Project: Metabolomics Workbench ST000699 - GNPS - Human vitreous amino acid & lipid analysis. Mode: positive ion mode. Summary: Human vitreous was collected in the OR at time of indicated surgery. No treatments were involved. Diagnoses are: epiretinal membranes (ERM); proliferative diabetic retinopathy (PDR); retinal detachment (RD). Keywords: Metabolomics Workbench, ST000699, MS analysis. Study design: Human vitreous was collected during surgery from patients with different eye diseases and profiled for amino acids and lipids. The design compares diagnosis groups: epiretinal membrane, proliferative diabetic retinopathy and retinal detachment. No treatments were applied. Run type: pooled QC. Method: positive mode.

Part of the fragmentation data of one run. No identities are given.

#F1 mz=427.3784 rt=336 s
57.0703 40
59.0620 139
71.0872 83
83.0529 32
97.0963 34
111.1138 23
121.1014 94
139.1129 285
157.1224 33
185.1173 999
203.1242 43
203.1326 106
252.1918 28
262.9842 127
279.2346 44
280.9885 29
297.2446 49
315.2386 39
315.2530 46
323.0215 31
332.1187 48
341.0503 32
344.9829 174
357.0486 66
367.0363 67
392.3684 52
410.4005 71

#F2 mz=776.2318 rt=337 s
147.0680 9
149.0448 10
207.0320 14
221.0858 12
223.0639 55
266.9974 48
268.9753 9
281.0512 125
297.0854 57
299.0599 35
315.0837 9
341.0171 135
355.0703 387
359.0315 22
371.1009 392
389.1124 22
415.0360 27
429.0849 185
445.1192 223
463.1411 10
503.1067 129
519.1395 66
537.1348 9
725.1600 9
741.1526 11
741.1953 130
773.7305 14
776.2304 999

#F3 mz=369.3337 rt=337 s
57.0741 53
59.0611 8
71.0874 93
81.0782 36
83.0882 99
85.0659 206
85.1073 37
95.0893 70
97.1008 53
109.1034 46
152.9971 50
164.9469 39
166.0744 13
215.0187 15
222.7936 30
222.9011 60
227.1774 91
249.9534 32
251.2291 32
256.9670 16
266.9733 241
266.9845 82
267.2685 345
285.2703 34
309.0225 35
309.0560 53
369.3324 999

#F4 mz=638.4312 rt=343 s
88.1137 168
279.1158 33
297.1248 32
335.1790 37
353.1868 41
354.1895 45
431.1780 27
432.1689 34
453.1273 61
509.1859 248
565.2474 184
582.2673 26
621.3082 999
638.4322 743

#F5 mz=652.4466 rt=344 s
102.1280 159
391.2892 25
635.3632 999
652.4452 402

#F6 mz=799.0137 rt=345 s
113.1326 38
149.0232 269
167.0323 70
261.1475 55
279.1584 119
391.2857 999
408.3258 29

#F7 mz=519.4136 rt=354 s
57.0722 70
58.0740 48
59.0639 510
87.0556 154
127.1135 31
128.1168 65
129.0534 88
129.1025 533
256.9646 44
270.9215 33
327.2456 32
328.2528 131
329.2590 249
330.2631 286
354.9350 38
355.2827 75
356.2847 212
356.3028 52
357.2913 283
358.2283 47
358.2986 354
385.2538 49
398.9739 130
400.2789 60
413.2654 999
414.9812 122
422.3591 102
439.3798 105
458.9983 96
459.0719 43
459.2811 64
483.3561 33
484.3853 165
502.3505 56
502.4106 45
517.6617 45

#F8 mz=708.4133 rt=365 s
88.1129 211
593.5026 38
708.4174 999

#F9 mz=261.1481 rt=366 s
59.0690 80
98.9747 999
99.9780 282
117.9941 114
140.0032 375
141.0019 326
157.0287 98
158.0169 279
158.9977 191
159.0375 49
160.0008 297
160.0345 132
177.0049 174
178.0080 174
178.0306 70
200.9780 37
201.0651 74
220.0546 116
226.1250 39

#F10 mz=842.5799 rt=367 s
59.0619 24
184.0704 58
185.0779 25
556.5013 182
680.4967 174
717.6014 24
737.5596 61
739.5551 67
739.5927 63
739.6077 31
740.5735 39
747.2224 18
759.5333 19
782.4718 13
782.5577 44
783.5609 77
784.5718 526
790.5661 32
811.0384 26
811.5771 32
811.5911 19
842.5765 999

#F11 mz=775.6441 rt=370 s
184.0730 232
717.5882 999
775.6414 110

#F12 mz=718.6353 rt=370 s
125.0003 30
184.0740 999
185.0770 293
700.5814 70
716.2867 37

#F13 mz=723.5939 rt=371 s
184.0741 10
510.5226 25
516.5242 7
534.5339 9
540.5314 123
664.5237 316
718.6188 7
723.5978 999

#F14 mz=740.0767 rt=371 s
146.9825 22
516.5090 46
556.5052 820
557.5081 65
680.4966 999
681.5019 110
740.0735 38

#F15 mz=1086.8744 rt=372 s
184.0743 83
556.4952 48
680.4927 89
717.5970 999
717.6438 55
728.5674 55
739.5397 37
739.5740 694
740.5819 165
1045.2981 88
1086.8618 572

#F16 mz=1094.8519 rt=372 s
680.4983 5
703.4268 11
703.4579 123
704.4590 228
704.5010 6
707.0281 6
731.6201 6
736.5609 82
739.5625 45
739.6024 12
740.5610 24
740.6090 8
759.5585 11
764.5875 9
780.5458 15
879.5101 25
913.6204 9
1094.8566 999

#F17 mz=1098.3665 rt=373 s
680.4916 87
680.5266 35
681.4999 53
739.5721 999
740.5739 465
741.5966 60
780.5403 25
781.5501 52
1098.3726 797

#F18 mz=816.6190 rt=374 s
184.0731 105
758.5649 999

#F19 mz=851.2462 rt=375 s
221.0842 8
223.0647 27
224.0631 9
266.9990 19
267.9928 8
281.0510 46
282.0505 32
297.0811 28
298.0847 16
299.0632 12
300.0623 9
341.0183 53
342.0177 39
355.0701 224
356.0701 168
359.0297 9
371.1011 157
372.1022 127
389.1132 9
390.1105 10
415.0429 10
416.0336 10
429.0874 65
430.0895 68
445.1198 71
446.1211 100
503.1017 16
504.1066 38
519.1384 10
520.1390 25
577.1256 10
578.1324 24
791.5090 14
800.1816 12
816.2117 134
851.2487 999

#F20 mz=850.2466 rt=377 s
221.0852 16
223.0614 31
267.0025 21
281.0502 67
285.0074 10
297.0813 48
299.0652 34
341.0199 76
355.0691 373
359.0205 8
371.1002 288
389.1154 18
415.0550 11
429.0871 171
445.1216 196
503.1043 71
519.1292 9
519.1542 19
577.1088 12
577.1349 22
593.1699 11
815.2167 100
850.2491 999

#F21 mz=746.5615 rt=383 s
184.0724 213
729.4211 7
746.5684 999

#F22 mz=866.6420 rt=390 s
69.0476 88
88.1101 33
579.5359 903
719.4464 189
806.4735 699
806.5101 999
808.5871 400
810.5789 400
810.6292 300
830.4866 726
830.5148 372
849.4254 102

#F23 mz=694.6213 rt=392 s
327.2010 37
579.5332 999
694.6182 238

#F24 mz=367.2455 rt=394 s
88.1148 77
89.1165 15
220.9718 12
221.0002 110
263.0222 75
264.9969 40
279.0841 14
279.0943 55
280.0993 192
367.2445 999

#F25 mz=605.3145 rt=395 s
117.0104 102
347.1760 15
403.2386 12
441.2970 12
575.3026 380
605.3138 999

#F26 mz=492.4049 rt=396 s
60.0823 47
102.1280 999
102.8562 25
251.0446 43
307.1032 76
363.1705 237
369.0059 35
419.2257 142
419.2440 38
475.2944 228
492.4069 325

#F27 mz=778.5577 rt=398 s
88.1101 22
184.0720 125
237.0357 29
371.1106 37
441.2221 40
577.6823 23
579.5369 837
593.5275 69
718.3113 51
743.6110 65
743.6358 22
760.5931 174
761.5737 52
778.5642 999

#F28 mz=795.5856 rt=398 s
184.0728 999
185.0777 138
579.5311 823
778.5684 135
782.5674 43
793.0621 42

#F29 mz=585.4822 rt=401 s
59.0630 496
59.0754 88
195.1881 13
413.2713 170
413.2870 222
508.3604 109
568.4093 92
585.4886 999

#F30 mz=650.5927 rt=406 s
88.1129 784
133.0850 228
177.1101 117
239.1457 68
283.1719 999
451.3633 47
465.3270 95
563.4130 743
570.4531 564
633.3824 166

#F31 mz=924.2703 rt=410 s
184.0809 15
223.0623 12
281.0500 48
285.0089 8
297.0829 11
299.0597 9
340.9968 16
341.0170 47
341.0277 8
341.0380 16
355.0699 229
371.0978 228
415.0280 13
429.0902 192
445.1169 156
463.1414 14
503.1117 57
519.1295 16
519.1539 7
864.5190 12
889.2169 116
889.2468 12
924.2657 999

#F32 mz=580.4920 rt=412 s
88.1154 38
121.1003 30
123.1160 45
149.0976 66
229.1494 143
231.1761 61
247.1696 169
257.1568 65
275.1555 89
275.1690 263
293.1729 499
507.4098 30
517.4579 844
545.4393 31
563.4622 999
563.4845 48
563.5060 64
580.4915 477

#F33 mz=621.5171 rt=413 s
59.0623 280
88.1121 56
230.2553 91
231.2487 548
271.2084 49
335.1758 330
377.0811 233
509.1844 271
509.2045 203
538.2578 418
565.2389 999
621.5237 711

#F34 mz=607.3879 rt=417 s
89.0616 27
133.0846 25
133.0928 25
177.1189 29
217.1009 240
239.1439 52
240.1451 100
327.0741 65
439.2045 156
495.2665 606
495.2964 128
527.4262 17
527.4440 50
551.3235 389
605.6823 35
607.3907 999

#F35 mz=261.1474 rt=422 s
98.9764 999
99.9796 444
116.9798 55
140.0039 330
141.0045 264
141.0367 45
142.0408 45
158.9965 400
159.0329 133
159.9737 32
159.9994 374
160.0362 262
161.9837 48
178.0139 102
178.0455 34
198.9551 36
200.0250 30
200.0591 54
201.0340 300
201.0879 54
220.0635 100
244.0829 59
244.1524 40

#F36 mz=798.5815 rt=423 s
113.1308 34
146.9837 27
149.0234 287
167.0396 101
184.0739 222
261.1481 49
279.1550 116
391.2849 999
492.3399 49
579.5447 127
601.5088 31
762.6014 329
784.5927 157

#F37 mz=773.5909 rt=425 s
184.0736 181
492.3459 27
579.5348 39
601.5163 83
725.5076 160
762.5999 999
773.5952 169

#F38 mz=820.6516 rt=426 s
184.0738 120
762.6000 999
820.6533 161

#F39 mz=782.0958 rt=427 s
86.0972 22
124.9985 26
184.0742 32
230.2510 83
253.2509 21
433.2660 48
490.7647 23
492.2870 41
492.3445 999
493.3441 384
511.3187 41
579.5300 291
580.5215 93
580.5599 34
598.5495 42
646.4436 199
646.9492 306
654.2585 40
654.2856 70
655.2968 53
722.5305 35
722.5466 63
741.4512 25
762.5774 22
762.6174 58
763.6020 32
765.5892 36
779.5446 29

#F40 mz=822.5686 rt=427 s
184.0727 117
185.0779 39
590.3118 25
725.5061 38
763.6038 148
764.6046 999
784.5807 107
822.5803 190
